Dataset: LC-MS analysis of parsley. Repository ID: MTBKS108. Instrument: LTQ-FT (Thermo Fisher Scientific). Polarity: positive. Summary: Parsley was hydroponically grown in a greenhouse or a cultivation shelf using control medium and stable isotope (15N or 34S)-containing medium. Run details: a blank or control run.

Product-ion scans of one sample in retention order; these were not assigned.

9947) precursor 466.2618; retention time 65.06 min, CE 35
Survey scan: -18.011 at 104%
140.9661 Th, 10
151.1297 Th, 9
169.1587 Th, 10
179.1489 Th, 9
266.1194 Th, 10
276.1856 Th, 15
314.1547 Th, 8
382.4651 Th, 23
408.3315 Th, 22
420.4822 Th, 23
430.7657 Th, 16
438.8704 Th, 8
448.3018 Th, 100
449.2858 Th, 46

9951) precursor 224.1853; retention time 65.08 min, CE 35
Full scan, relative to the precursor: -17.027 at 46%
177.9810 Th, 4
182.9113 Th, 100
200.9055 Th, 6
205.9932 Th, 6
207.0473 Th, 97
208.0991 Th, 24

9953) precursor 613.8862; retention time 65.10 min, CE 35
297.2511 Th, 54
310.1791 Th, 94
369.3840 Th, 61
438.8113 Th, 70
441.3771 Th, 84
484.2468 Th, 74
495.4534 Th, 63
525.2349 Th, 80
539.4783 Th, 99
542.3057 Th, 56
542.9656 Th, 55
555.2974 Th, 100
569.1820 Th, 57
578.2667 Th, 92

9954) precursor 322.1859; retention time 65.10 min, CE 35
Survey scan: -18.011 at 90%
98.9273 Th, 18
109.0854 Th, 10
122.9194 Th, 16
164.0976 Th, 12
192.2387 Th, 10
209.2575 Th, 10
210.1667 Th, 13
260.0305 Th, 18
266.1305 Th, 25
281.1752 Th, 11
286.7267 Th, 10
292.1945 Th, 9
303.9723 Th, 100
305.0540 Th, 23

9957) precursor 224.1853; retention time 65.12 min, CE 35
178.0761 Th, 3
182.9195 Th, 100
200.8122 Th, 4
206.2440 Th, 7
207.1035 Th, 82
208.0985 Th, 20
209.9336 Th, 2

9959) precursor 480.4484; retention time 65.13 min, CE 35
221.0069 Th, 23
247.1141 Th, 20
279.1128 Th, 29
307.3836 Th, 19
321.3491 Th, 19
348.8924 Th, 28
378.1713 Th, 20
423.4744 Th, 20
434.3120 Th, 66
442.0043 Th, 28
445.2507 Th, 25
462.5109 Th, 100
463.3876 Th, 44
471.0995 Th, 18

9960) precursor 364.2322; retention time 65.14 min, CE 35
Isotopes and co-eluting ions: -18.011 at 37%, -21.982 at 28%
123.1668 Th, 9
175.0613 Th, 7
183.0026 Th, 6
223.0872 Th, 6
226.9840 Th, 8
255.2174 Th, 6
259.2293 Th, 13
277.1484 Th, 8
296.8319 Th, 8
306.2835 Th, 12
322.7064 Th, 7
346.2658 Th, 100
347.1534 Th, 12
355.2094 Th, 12

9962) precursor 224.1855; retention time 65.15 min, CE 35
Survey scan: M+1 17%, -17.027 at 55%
97.8572 Th, 2
178.0813 Th, 2
179.9708 Th, 2
182.9702 Th, 94
196.0458 Th, 2
200.8502 Th, 7
207.0181 Th, 100
208.0884 Th, 24

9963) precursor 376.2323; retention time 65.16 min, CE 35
131.0340 Th, 13
169.1685 Th, 31
179.2292 Th, 18
271.0618 Th, 13
277.0561 Th, 15
293.2070 Th, 16
313.0286 Th, 15
327.0017 Th, 30
330.2455 Th, 23
334.8155 Th, 14
358.1569 Th, 90
358.9004 Th, 100
360.9126 Th, 15
366.8864 Th, 21

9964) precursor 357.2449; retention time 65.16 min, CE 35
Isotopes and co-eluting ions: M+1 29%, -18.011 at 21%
263.0400 Th, 3
321.3286 Th, 9
339.2181 Th, 100
347.6672 Th, 3

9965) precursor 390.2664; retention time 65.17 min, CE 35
129.0638 Th, 8
133.9460 Th, 9
163.1201 Th, 7
185.1211 Th, 13
235.2382 Th, 9
247.2083 Th, 10
302.3643 Th, 17
330.2748 Th, 27
341.2039 Th, 100
355.0712 Th, 38
358.8065 Th, 21
362.6606 Th, 20
372.3971 Th, 31
373.1328 Th, 35

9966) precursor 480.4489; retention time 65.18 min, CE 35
253.2975 Th, 20
279.8080 Th, 11
294.3185 Th, 16
295.2368 Th, 19
318.2793 Th, 23
386.4546 Th, 10
391.3787 Th, 21
423.0074 Th, 11
424.2321 Th, 10
437.2393 Th, 15
445.2897 Th, 37
448.0339 Th, 10
448.7549 Th, 10
462.7093 Th, 100

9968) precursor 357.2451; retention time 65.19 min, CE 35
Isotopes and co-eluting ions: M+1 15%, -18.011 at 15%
281.2247 Th, 2
311.1125 Th, 4
321.2990 Th, 8
333.1686 Th, 2
339.3298 Th, 100

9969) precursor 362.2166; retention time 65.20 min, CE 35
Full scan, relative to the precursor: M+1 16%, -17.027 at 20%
115.0776 Th, 9
129.0053 Th, 8
163.1325 Th, 13
255.0898 Th, 10
259.7468 Th, 11
284.8644 Th, 12
313.2193 Th, 31
316.2358 Th, 9
326.9128 Th, 25
331.0029 Th, 12
342.6565 Th, 9
344.3105 Th, 100
345.0638 Th, 14
350.6797 Th, 10

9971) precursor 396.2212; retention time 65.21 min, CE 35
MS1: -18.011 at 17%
118.1457 Th, 3
191.0532 Th, 4
240.9493 Th, 4
308.2794 Th, 7
315.3190 Th, 4
324.4043 Th, 4
346.8643 Th, 4
350.3216 Th, 7
351.8457 Th, 3
359.9399 Th, 6
371.0441 Th, 5
372.8399 Th, 5
378.1117 Th, 100
379.1416 Th, 12

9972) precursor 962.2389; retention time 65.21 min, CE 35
455.9481 Th, 11
672.0817 Th, 17
788.5442 Th, 16
799.3317 Th, 22
916.5963 Th, 100

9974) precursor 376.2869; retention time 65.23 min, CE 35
141.0792 Th, 8
165.1808 Th, 10
169.0417 Th, 19
178.9552 Th, 7
252.1305 Th, 11
313.1996 Th, 25
325.4026 Th, 7
327.3375 Th, 10
330.3202 Th, 8
334.7130 Th, 13
341.1342 Th, 49
348.2137 Th, 7
358.2471 Th, 100
359.1894 Th, 53

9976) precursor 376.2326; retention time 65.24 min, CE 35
137.0999 Th, 19
219.1251 Th, 9
240.8919 Th, 14
264.0417 Th, 9
299.2313 Th, 22
303.0648 Th, 12
327.3183 Th, 19
332.7801 Th, 16
334.7961 Th, 40
341.1346 Th, 38
348.3457 Th, 13
358.4356 Th, 100
359.3047 Th, 71
367.2296 Th, 9

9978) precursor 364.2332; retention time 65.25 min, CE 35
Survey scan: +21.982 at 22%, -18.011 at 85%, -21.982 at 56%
112.9951 Th, 15
128.1628 Th, 8
174.0018 Th, 10
203.0787 Th, 8
203.9210 Th, 12
205.0605 Th, 12
283.1422 Th, 22
301.1479 Th, 7
304.1556 Th, 14
315.0212 Th, 12
321.1573 Th, 12
336.6990 Th, 15
346.3661 Th, 100
347.3282 Th, 12

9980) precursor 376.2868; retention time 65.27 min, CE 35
168.9012 Th, 10
211.0779 Th, 12
273.0813 Th, 10
294.2513 Th, 10
296.3385 Th, 15
299.2534 Th, 12
314.3381 Th, 12
322.8629 Th, 12
332.3104 Th, 13
333.0793 Th, 12
341.1794 Th, 48
353.8130 Th, 14
358.1255 Th, 91
359.1400 Th, 100

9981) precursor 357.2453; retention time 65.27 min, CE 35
197.0599 Th, 2
209.1521 Th, 2
245.2694 Th, 2
311.2253 Th, 4
321.2683 Th, 12
325.9632 Th, 2
339.2389 Th, 100

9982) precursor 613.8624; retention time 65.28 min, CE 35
269.1778 Th, 81
295.2743 Th, 53
339.4107 Th, 100
341.1656 Th, 98
380.3076 Th, 51
399.3802 Th, 51
409.0928 Th, 50
421.4030 Th, 53
425.1550 Th, 55
499.1039 Th, 52
504.4955 Th, 54
521.3813 Th, 62
553.4085 Th, 69
561.2054 Th, 61

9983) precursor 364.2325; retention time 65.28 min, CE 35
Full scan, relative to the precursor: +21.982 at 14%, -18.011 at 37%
121.1581 Th, 8
210.0527 Th, 6
248.1779 Th, 6
251.1207 Th, 8
272.1811 Th, 8
306.1478 Th, 10
306.9179 Th, 6
318.0381 Th, 6
320.2314 Th, 12
320.9307 Th, 7
323.4035 Th, 6
326.2406 Th, 7
346.1632 Th, 100
346.8868 Th, 6

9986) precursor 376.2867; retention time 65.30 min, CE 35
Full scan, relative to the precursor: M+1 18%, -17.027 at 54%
122.9466 Th, 27
188.8997 Th, 21
191.1938 Th, 22
208.1020 Th, 27
222.0476 Th, 15
299.3650 Th, 16
315.2746 Th, 28
327.0447 Th, 18
330.7625 Th, 18
333.4142 Th, 14
334.4026 Th, 30
340.2377 Th, 21
358.3527 Th, 100
359.0265 Th, 69

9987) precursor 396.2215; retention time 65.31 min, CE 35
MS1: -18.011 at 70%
132.0903 Th, 15
180.9317 Th, 9
248.8192 Th, 12
255.2000 Th, 5
277.9509 Th, 7
291.1251 Th, 8
308.2363 Th, 5
318.0303 Th, 12
336.0909 Th, 5
350.3221 Th, 12
361.2661 Th, 8
366.2456 Th, 14
378.2171 Th, 100
379.2614 Th, 6

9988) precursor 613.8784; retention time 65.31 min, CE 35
295.1478 Th, 45
353.3195 Th, 47
365.4515 Th, 24
367.1641 Th, 29
386.1887 Th, 25
425.2875 Th, 28
426.9567 Th, 33
492.7561 Th, 30
496.1541 Th, 24
525.7448 Th, 24
553.4005 Th, 100
555.3167 Th, 60
588.3124 Th, 27
595.1695 Th, 93

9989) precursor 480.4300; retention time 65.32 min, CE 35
165.1350 Th, 19
231.1392 Th, 14
318.8101 Th, 13
333.7997 Th, 18
392.2569 Th, 11
416.2203 Th, 16
423.2792 Th, 20
427.2574 Th, 41
428.8398 Th, 11
431.3751 Th, 12
443.9760 Th, 27
445.2447 Th, 19
462.2307 Th, 100
463.1501 Th, 61

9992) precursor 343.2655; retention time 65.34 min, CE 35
240.2365 Th, 100
325.2479 Th, 38

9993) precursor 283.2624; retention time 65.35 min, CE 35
94.9055 Th, 12
107.1365 Th, 5
109.0336 Th, 17
123.0811 Th, 7
135.0587 Th, 14
137.0777 Th, 6
149.0466 Th, 8
163.1471 Th, 14
185.0305 Th, 7
191.0735 Th, 9
223.1482 Th, 10
237.0321 Th, 5
265.2043 Th, 100
267.0676 Th, 7

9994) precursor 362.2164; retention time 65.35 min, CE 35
169.0793 Th, 18
180.9176 Th, 11
215.1284 Th, 14
242.9515 Th, 6
244.3079 Th, 12
267.2407 Th, 6
278.2954 Th, 13
284.1854 Th, 12
284.8889 Th, 7
326.0407 Th, 16
327.0238 Th, 46
330.9494 Th, 15
344.2085 Th, 100
345.1219 Th, 11

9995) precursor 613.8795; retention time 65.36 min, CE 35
196.9001 Th, 62
325.1988 Th, 68
374.1577 Th, 67
404.8807 Th, 68
407.4052 Th, 78
495.1328 Th, 64
497.1569 Th, 61
513.4099 Th, 76
521.3233 Th, 66
547.3732 Th, 100
568.0945 Th, 60
577.5998 Th, 79
597.3332 Th, 61
598.5886 Th, 97

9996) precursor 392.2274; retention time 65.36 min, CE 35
141.1296 Th, 4
148.9154 Th, 100
149.9362 Th, 59
166.9639 Th, 21
167.9058 Th, 10
219.1570 Th, 5
261.7441 Th, 14
278.8690 Th, 23
280.0388 Th, 14
318.2574 Th, 6
356.6633 Th, 11
361.4235 Th, 7
374.1538 Th, 41
375.0659 Th, 49

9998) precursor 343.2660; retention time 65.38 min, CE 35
240.2077 Th, 100
307.1877 Th, 2
325.2305 Th, 52

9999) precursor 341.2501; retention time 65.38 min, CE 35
121.0425 Th, 3
122.9703 Th, 2
135.0012 Th, 3
137.0327 Th, 2
149.1505 Th, 2
160.9402 Th, 2
247.2997 Th, 6
299.0016 Th, 3
305.3098 Th, 2
323.2204 Th, 100
323.9186 Th, 2

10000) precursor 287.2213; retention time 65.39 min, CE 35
111.0731 Th, 11
124.9133 Th, 41
169.0796 Th, 8
174.8800 Th, 42
199.1143 Th, 19
213.1423 Th, 14
222.9083 Th, 53
225.0923 Th, 45
244.0594 Th, 12
245.9743 Th, 19
255.1111 Th, 81
269.1603 Th, 100
270.0952 Th, 22
272.1806 Th, 9

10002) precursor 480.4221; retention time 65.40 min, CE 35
151.0389 Th, 18
254.1708 Th, 23
260.2636 Th, 18
295.1697 Th, 30
301.3203 Th, 27
420.2738 Th, 34
423.3132 Th, 37
425.8236 Th, 19
432.7160 Th, 19
445.1851 Th, 41
457.9399 Th, 28
462.3874 Th, 100
463.2539 Th, 97
471.1481 Th, 26

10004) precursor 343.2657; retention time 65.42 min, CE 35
268.2930 Th, 3
307.3092 Th, 5
325.2512 Th, 100

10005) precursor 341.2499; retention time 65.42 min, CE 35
108.9952 Th, 2
121.1010 Th, 4
134.9954 Th, 5
146.9581 Th, 4
149.0744 Th, 2
173.2191 Th, 2
209.2213 Th, 3
247.3006 Th, 2
259.2854 Th, 2
305.2897 Th, 5
323.1885 Th, 100

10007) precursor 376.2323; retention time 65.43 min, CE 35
125.1238 Th, 22
141.1618 Th, 28
154.9924 Th, 19
165.1262 Th, 49
193.1450 Th, 21
270.0739 Th, 20
291.9332 Th, 53
298.2686 Th, 25
319.2507 Th, 18
334.8348 Th, 19
340.3241 Th, 26
341.2891 Th, 100
345.2876 Th, 31
366.8321 Th, 53

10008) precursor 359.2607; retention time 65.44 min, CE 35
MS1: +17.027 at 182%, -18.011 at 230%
113.0107 Th, 3
115.1116 Th, 2
149.1640 Th, 3
155.0643 Th, 3
156.1247 Th, 2
223.2477 Th, 3
259.2170 Th, 2
268.2487 Th, 3
271.1812 Th, 7
313.0175 Th, 6
315.3010 Th, 5
317.8575 Th, 7
323.1456 Th, 12
341.1889 Th, 100

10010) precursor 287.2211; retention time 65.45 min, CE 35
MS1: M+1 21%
90.9024 Th, 9
110.9226 Th, 11
175.0079 Th, 29
187.0102 Th, 15
189.1171 Th, 10
201.1490 Th, 26
215.1535 Th, 10
222.9550 Th, 38
224.9999 Th, 62
229.1107 Th, 15
246.1580 Th, 9
255.1628 Th, 49
259.0200 Th, 17
269.2552 Th, 100

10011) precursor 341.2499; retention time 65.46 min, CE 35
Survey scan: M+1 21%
135.0979 Th, 2
149.1461 Th, 2
175.1149 Th, 3
203.0036 Th, 2
209.0934 Th, 3
247.2346 Th, 5
305.2654 Th, 6
323.1732 Th, 100

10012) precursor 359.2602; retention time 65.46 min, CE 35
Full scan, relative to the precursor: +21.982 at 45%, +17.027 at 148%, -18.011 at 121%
153.8672 Th, 2
180.2154 Th, 3
223.1144 Th, 3
244.1986 Th, 5
265.2093 Th, 3
267.2111 Th, 3
282.9391 Th, 3
303.3350 Th, 2
313.0609 Th, 13
323.1588 Th, 10
328.2748 Th, 5
341.1807 Th, 100
342.1258 Th, 5
349.8502 Th, 4

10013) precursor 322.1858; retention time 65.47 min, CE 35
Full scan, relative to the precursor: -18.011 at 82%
111.1125 Th, 33
113.0814 Th, 11
128.9980 Th, 7
177.1718 Th, 8
223.9532 Th, 13
259.9447 Th, 11
262.2254 Th, 11
276.0129 Th, 17
279.2636 Th, 8
286.0651 Th, 17
287.2097 Th, 26
304.1031 Th, 100
304.9552 Th, 27
313.1350 Th, 14

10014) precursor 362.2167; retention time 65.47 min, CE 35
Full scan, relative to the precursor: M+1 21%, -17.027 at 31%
114.9502 Th, 7
123.1071 Th, 5
179.0781 Th, 4
225.0879 Th, 6
299.0945 Th, 12
315.9187 Th, 8
321.0894 Th, 7
325.8936 Th, 21
327.3473 Th, 16
329.1521 Th, 10
334.2216 Th, 4
344.1835 Th, 100
345.2595 Th, 16
347.2685 Th, 6

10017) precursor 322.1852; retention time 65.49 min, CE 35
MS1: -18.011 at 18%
95.1305 Th, 8
99.0419 Th, 11
109.8643 Th, 6
111.0004 Th, 8
112.9177 Th, 6
123.1368 Th, 14
265.1368 Th, 10
273.2142 Th, 16
275.9632 Th, 23
281.1765 Th, 7
286.3487 Th, 15
291.1516 Th, 7
304.0242 Th, 100
305.1432 Th, 18

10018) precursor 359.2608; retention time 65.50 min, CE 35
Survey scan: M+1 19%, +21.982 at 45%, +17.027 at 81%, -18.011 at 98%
149.1176 Th, 2
203.1344 Th, 2
211.2367 Th, 3
251.0419 Th, 5
265.2571 Th, 2
271.2549 Th, 5
275.8930 Th, 2
295.7258 Th, 3
313.0741 Th, 7
323.2457 Th, 30
324.2225 Th, 3
341.2990 Th, 100

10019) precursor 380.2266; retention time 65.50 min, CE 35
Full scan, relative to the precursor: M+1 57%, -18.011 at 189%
142.8193 Th, 6
155.1313 Th, 3
157.0508 Th, 5
169.0297 Th, 4
252.1412 Th, 4
278.8426 Th, 5
285.1887 Th, 3
292.3391 Th, 3
308.9133 Th, 10
313.9130 Th, 3
320.0821 Th, 9
336.1397 Th, 4
362.3544 Th, 100
363.2512 Th, 26

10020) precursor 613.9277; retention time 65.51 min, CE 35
279.2956 Th, 35
282.2961 Th, 27
353.3362 Th, 32
367.4246 Th, 27
377.3126 Th, 36
391.2648 Th, 32
409.2610 Th, 62
423.0557 Th, 25
425.1139 Th, 48
553.5717 Th, 77
555.1198 Th, 70
578.3264 Th, 50
593.8481 Th, 28
596.2340 Th, 100

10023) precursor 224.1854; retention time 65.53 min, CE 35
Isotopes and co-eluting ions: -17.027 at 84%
178.0513 Th, 2
179.9754 Th, 3
182.9200 Th, 100
200.9033 Th, 5
207.0378 Th, 75
208.0757 Th, 16

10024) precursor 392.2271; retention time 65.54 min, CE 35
122.9196 Th, 6
149.0008 Th, 100
149.9402 Th, 22
166.9771 Th, 24
168.0289 Th, 21
268.1978 Th, 6
274.0702 Th, 6
279.0680 Th, 15
280.0500 Th, 22
305.3354 Th, 6
340.9058 Th, 6
343.1310 Th, 11
356.2556 Th, 9
374.3305 Th, 35

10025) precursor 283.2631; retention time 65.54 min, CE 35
94.9389 Th, 18
109.1180 Th, 22
110.8515 Th, 7
121.0210 Th, 13
122.9529 Th, 8
135.0290 Th, 16
149.0751 Th, 11
164.9856 Th, 8
191.1796 Th, 7
208.9622 Th, 7
213.1277 Th, 8
247.1607 Th, 32
265.2204 Th, 100
267.1893 Th, 19

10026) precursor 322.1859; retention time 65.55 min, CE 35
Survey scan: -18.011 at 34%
96.9040 Th, 17
99.0442 Th, 8
111.0513 Th, 21
122.9608 Th, 12
124.9831 Th, 13
234.0990 Th, 11
238.2766 Th, 8
267.9804 Th, 8
281.1024 Th, 9
285.9054 Th, 13
286.7468 Th, 9
293.8426 Th, 11
304.2774 Th, 100
305.2852 Th, 18

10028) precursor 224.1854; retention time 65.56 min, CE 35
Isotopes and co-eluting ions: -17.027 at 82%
178.0096 Th, 3
182.8762 Th, 100
207.0929 Th, 88
208.1021 Th, 15
210.1876 Th, 2

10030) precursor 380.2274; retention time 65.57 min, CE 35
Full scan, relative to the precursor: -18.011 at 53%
122.9737 Th, 14
125.1451 Th, 13
193.0522 Th, 7
220.1555 Th, 8
251.0480 Th, 10
261.8549 Th, 11
273.9175 Th, 11
292.1058 Th, 10
317.0517 Th, 7
333.7048 Th, 9
336.3636 Th, 11
338.8760 Th, 17
362.3316 Th, 100
363.2473 Th, 15

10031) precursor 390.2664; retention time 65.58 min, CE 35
142.1668 Th, 11
153.0116 Th, 9
221.1212 Th, 6
289.0926 Th, 7
289.9922 Th, 8
326.9313 Th, 7
341.3184 Th, 100
343.3187 Th, 9
344.1935 Th, 8
355.0280 Th, 36
368.1108 Th, 7
372.2078 Th, 67
372.9699 Th, 48
380.9106 Th, 7

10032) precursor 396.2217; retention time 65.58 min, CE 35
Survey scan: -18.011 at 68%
146.0688 Th, 4
174.0741 Th, 4
308.2374 Th, 4
320.3394 Th, 4
321.1113 Th, 7
322.3719 Th, 10
324.6548 Th, 8
335.1459 Th, 4
338.2764 Th, 5
355.0690 Th, 4
359.4119 Th, 11
377.1145 Th, 10
378.2165 Th, 100
379.4115 Th, 16

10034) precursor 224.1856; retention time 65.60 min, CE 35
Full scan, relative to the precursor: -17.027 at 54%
178.1062 Th, 4
179.9646 Th, 3
182.8247 Th, 100
200.9151 Th, 5
206.9496 Th, 83
208.0071 Th, 18

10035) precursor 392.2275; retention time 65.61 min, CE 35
149.0218 Th, 100
150.0199 Th, 57
157.1152 Th, 7
167.0849 Th, 22
260.1880 Th, 8
260.9749 Th, 8
278.9586 Th, 15
280.0204 Th, 25
328.8755 Th, 9
343.1375 Th, 9
346.2099 Th, 9
356.7356 Th, 8
373.4193 Th, 8
375.2533 Th, 12

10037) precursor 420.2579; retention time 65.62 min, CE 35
144.0508 Th, 16
198.9253 Th, 19
253.0056 Th, 17
273.8399 Th, 17
314.2891 Th, 16
335.2022 Th, 26
357.1669 Th, 61
362.2415 Th, 16
374.3372 Th, 39
384.1570 Th, 49
384.9396 Th, 59
390.2834 Th, 16
402.2984 Th, 100
403.2772 Th, 83

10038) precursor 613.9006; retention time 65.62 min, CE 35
210.9923 Th, 31
251.1458 Th, 100
321.0653 Th, 28
356.1078 Th, 46
412.0490 Th, 28
481.3759 Th, 26
500.5472 Th, 34
537.2082 Th, 40
557.7381 Th, 43
567.0434 Th, 48
569.3708 Th, 28
582.9290 Th, 26
587.2734 Th, 63
596.0267 Th, 46

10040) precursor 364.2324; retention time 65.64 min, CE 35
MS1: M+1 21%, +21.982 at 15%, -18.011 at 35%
113.0845 Th, 12
121.0308 Th, 7
123.1191 Th, 26
168.9149 Th, 8
214.9123 Th, 10
273.8671 Th, 8
288.1390 Th, 11
304.1791 Th, 18
308.2608 Th, 10
327.9452 Th, 11
328.7515 Th, 12
346.2147 Th, 100
347.0374 Th, 20
362.2707 Th, 10

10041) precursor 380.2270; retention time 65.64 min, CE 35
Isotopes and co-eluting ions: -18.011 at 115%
132.8865 Th, 13
194.0164 Th, 14
240.0497 Th, 18
302.3176 Th, 15
304.2057 Th, 13
318.1280 Th, 22
322.2866 Th, 15
325.2109 Th, 12
337.2203 Th, 13
338.8691 Th, 13
344.0224 Th, 38
345.3036 Th, 13
361.8230 Th, 100
363.1340 Th, 48

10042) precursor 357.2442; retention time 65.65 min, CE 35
203.1960 Th, 3
227.0944 Th, 2
269.1071 Th, 3
297.3571 Th, 4
311.1290 Th, 3
313.1329 Th, 2
321.3871 Th, 8
339.2430 Th, 100

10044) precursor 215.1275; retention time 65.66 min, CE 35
94.9687 Th, 11
97.0364 Th, 100
98.9540 Th, 10
109.1385 Th, 9
111.0489 Th, 9
122.8939 Th, 34
137.0596 Th, 10
155.0838 Th, 23
156.9608 Th, 11
179.2319 Th, 9
180.9436 Th, 16
187.1377 Th, 11
196.9959 Th, 87
198.1602 Th, 13

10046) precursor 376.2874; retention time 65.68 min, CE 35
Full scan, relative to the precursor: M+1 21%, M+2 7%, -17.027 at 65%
137.0098 Th, 22
152.1115 Th, 16
156.9331 Th, 16
169.2059 Th, 16
179.1274 Th, 19
184.0280 Th, 16
279.1180 Th, 19
298.8134 Th, 15
327.2767 Th, 49
331.3151 Th, 33
341.1860 Th, 30
346.1671 Th, 16
358.2878 Th, 100
359.1081 Th, 91

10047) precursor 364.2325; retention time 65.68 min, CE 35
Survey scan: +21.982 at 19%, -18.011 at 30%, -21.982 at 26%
115.0201 Th, 6
123.0135 Th, 21
157.1822 Th, 6
165.1218 Th, 14
168.2051 Th, 8
227.2722 Th, 12
266.9737 Th, 7
276.1241 Th, 10
307.2125 Th, 9
314.9364 Th, 14
327.9510 Th, 9
329.2754 Th, 8
346.3689 Th, 100
347.2189 Th, 33

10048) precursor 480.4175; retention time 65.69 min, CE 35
151.8249 Th, 8
169.0439 Th, 8
231.0568 Th, 10
280.1724 Th, 12
344.9690 Th, 7
361.3865 Th, 7
373.2004 Th, 8
420.1963 Th, 13
422.2407 Th, 7
443.8678 Th, 9
445.2468 Th, 9
461.7434 Th, 12
462.3524 Th, 100
463.3054 Th, 36

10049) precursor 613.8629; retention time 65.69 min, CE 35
391.0488 Th, 71
394.9378 Th, 100
399.2898 Th, 41
407.1339 Th, 55
418.9276 Th, 59
425.2156 Th, 50
426.0611 Th, 77
453.2225 Th, 81
473.8134 Th, 53
496.4332 Th, 55
537.5988 Th, 43
539.2385 Th, 49
552.1883 Th, 95
553.5298 Th, 66

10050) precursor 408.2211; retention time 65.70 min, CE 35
160.9553 Th, 5
171.0102 Th, 3
184.0697 Th, 3
225.0930 Th, 4
287.3586 Th, 6
320.0378 Th, 6
345.3361 Th, 3
367.0289 Th, 4
372.4207 Th, 14
388.3886 Th, 4
389.3685 Th, 14
390.4527 Th, 100
391.2781 Th, 17
392.3906 Th, 4

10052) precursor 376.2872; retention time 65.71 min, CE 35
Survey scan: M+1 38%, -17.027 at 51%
152.8862 Th, 8
230.7616 Th, 12
243.9893 Th, 8
271.2703 Th, 7
278.3495 Th, 7
302.0634 Th, 15
317.0093 Th, 22
319.1672 Th, 10
326.9255 Th, 15
335.1517 Th, 14
341.0422 Th, 33
345.2643 Th, 7
357.8764 Th, 18
358.8168 Th, 100

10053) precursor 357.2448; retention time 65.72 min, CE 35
245.2913 Th, 4
263.0998 Th, 3
315.9514 Th, 3
321.2379 Th, 6
339.3068 Th, 100
340.3409 Th, 2

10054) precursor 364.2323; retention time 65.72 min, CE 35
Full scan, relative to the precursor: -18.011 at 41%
111.0136 Th, 7
113.0410 Th, 11
139.0229 Th, 12
211.2640 Th, 7
219.2326 Th, 6
234.0644 Th, 6
276.1487 Th, 9
308.3412 Th, 7
315.2371 Th, 8
318.2922 Th, 6
320.3391 Th, 17
346.2659 Th, 100
347.0307 Th, 26
348.0811 Th, 6

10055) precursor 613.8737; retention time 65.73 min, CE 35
283.1058 Th, 55
291.1805 Th, 49
292.1977 Th, 38
323.1260 Th, 50
381.3951 Th, 89
508.8621 Th, 82
526.6113 Th, 35
539.2710 Th, 44
554.8860 Th, 49
567.1620 Th, 54
580.9007 Th, 66
595.5198 Th, 100
596.3051 Th, 58
596.9551 Th, 42

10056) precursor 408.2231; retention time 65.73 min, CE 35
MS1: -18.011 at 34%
169.0836 Th, 40
173.1677 Th, 33
207.0034 Th, 37
216.1171 Th, 31
223.0239 Th, 37
223.8602 Th, 40
290.0934 Th, 37
319.1949 Th, 34
348.3529 Th, 87
350.2905 Th, 31
353.0761 Th, 27
372.2971 Th, 59
373.3525 Th, 56
389.7437 Th, 100

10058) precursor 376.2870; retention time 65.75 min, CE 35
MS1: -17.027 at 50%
113.0268 Th, 18
115.0765 Th, 12
197.1166 Th, 10
237.0056 Th, 12
255.2336 Th, 9
288.2703 Th, 13
326.6672 Th, 25
327.3465 Th, 31
330.3062 Th, 42
335.1425 Th, 40
340.6777 Th, 25
341.3335 Th, 30
358.2552 Th, 44
359.0932 Th, 100

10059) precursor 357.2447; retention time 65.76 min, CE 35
311.3061 Th, 4
311.9429 Th, 3
321.2278 Th, 12
339.2296 Th, 100

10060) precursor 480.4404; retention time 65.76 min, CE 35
205.1135 Th, 40
256.1516 Th, 30
280.1179 Th, 31
325.3004 Th, 29
328.2808 Th, 54
335.2647 Th, 34
383.3883 Th, 41
422.0612 Th, 32
437.2235 Th, 33
439.2862 Th, 61
445.4182 Th, 48
462.3123 Th, 79
463.2964 Th, 96
471.1015 Th, 100

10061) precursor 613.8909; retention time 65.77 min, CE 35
209.1314 Th, 43
292.7934 Th, 26
295.3127 Th, 38
325.3040 Th, 25
350.3859 Th, 30
351.0845 Th, 45
367.1885 Th, 70
469.3436 Th, 29
523.0775 Th, 25
539.1824 Th, 99
540.1481 Th, 40
562.5255 Th, 33
595.4694 Th, 100
596.2634 Th, 29

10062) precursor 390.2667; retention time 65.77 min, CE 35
169.2137 Th, 11
185.1826 Th, 9
217.0962 Th, 9
228.9688 Th, 11
260.3202 Th, 9
327.4062 Th, 13
337.2901 Th, 10
341.1518 Th, 100
359.2441 Th, 9
362.0039 Th, 12
369.7656 Th, 21
372.3628 Th, 85
373.1883 Th, 10
380.8845 Th, 11

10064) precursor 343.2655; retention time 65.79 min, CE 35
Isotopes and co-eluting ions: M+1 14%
240.1989 Th, 3
307.1662 Th, 3
325.3056 Th, 100

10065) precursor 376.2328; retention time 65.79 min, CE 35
228.1015 Th, 38
272.2916 Th, 43
279.9788 Th, 43
281.1974 Th, 49
293.1502 Th, 35
313.2332 Th, 82
316.3246 Th, 61
327.7068 Th, 71
340.1508 Th, 42
341.3363 Th, 94
353.3705 Th, 42
356.0103 Th, 55
356.8828 Th, 32
359.3059 Th, 100

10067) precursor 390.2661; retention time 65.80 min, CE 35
113.0068 Th, 8
204.0606 Th, 10
279.3057 Th, 13
300.3220 Th, 8
312.9427 Th, 10
332.3206 Th, 10
341.2752 Th, 96
344.2162 Th, 17
345.3737 Th, 19
349.9777 Th, 9
354.6869 Th, 42
359.1946 Th, 15
371.8719 Th, 24
372.8359 Th, 100

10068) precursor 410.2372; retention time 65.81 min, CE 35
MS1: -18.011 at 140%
141.0192 Th, 16
216.2737 Th, 7
238.2258 Th, 12
294.3323 Th, 11
310.3040 Th, 6
331.1805 Th, 16
336.2339 Th, 8
349.2302 Th, 9
358.7824 Th, 7
363.2429 Th, 12
364.3612 Th, 9
369.0107 Th, 10
392.4337 Th, 100
394.1903 Th, 15

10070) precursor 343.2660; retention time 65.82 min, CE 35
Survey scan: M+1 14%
240.2124 Th, 3
307.3250 Th, 2
325.1630 Th, 100

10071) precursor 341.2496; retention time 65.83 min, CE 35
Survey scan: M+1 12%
109.1244 Th, 2
121.1190 Th, 2
135.0682 Th, 3
149.0509 Th, 3
247.3063 Th, 6
305.1499 Th, 4
323.1794 Th, 100

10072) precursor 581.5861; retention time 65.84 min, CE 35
274.2550 Th, 53
367.3460 Th, 38
395.1579 Th, 40
409.7036 Th, 43
419.4463 Th, 45
447.5250 Th, 48
451.5371 Th, 44
462.3882 Th, 42
479.4634 Th, 44
493.1522 Th, 37
494.4827 Th, 45
521.2485 Th, 53
523.3370 Th, 85
563.2040 Th, 100

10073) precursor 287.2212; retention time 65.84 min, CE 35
110.9609 Th, 7
124.9646 Th, 51
161.0635 Th, 10
162.9594 Th, 9
174.8658 Th, 24
186.9921 Th, 22
188.9783 Th, 16
223.0829 Th, 50
224.9483 Th, 100
227.0667 Th, 10
244.8392 Th, 7
251.0804 Th, 8
255.2305 Th, 32
269.1396 Th, 53

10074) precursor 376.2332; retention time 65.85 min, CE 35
123.1356 Th, 16
157.0331 Th, 19
171.1467 Th, 13
240.0243 Th, 17
288.2306 Th, 12
293.0615 Th, 15
299.1091 Th, 12
309.1743 Th, 12
317.2147 Th, 23
330.7032 Th, 29
335.0436 Th, 27
345.0786 Th, 16
358.1844 Th, 88
359.1939 Th, 100

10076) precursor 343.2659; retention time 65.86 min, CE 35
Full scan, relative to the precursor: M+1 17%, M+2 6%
240.2267 Th, 3
307.3175 Th, 4
325.2024 Th, 100

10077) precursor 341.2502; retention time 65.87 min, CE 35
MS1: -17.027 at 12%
109.0287 Th, 3
120.9633 Th, 2
134.9056 Th, 3
160.9910 Th, 3
187.0944 Th, 2
247.2629 Th, 4
305.1587 Th, 3
323.3221 Th, 100
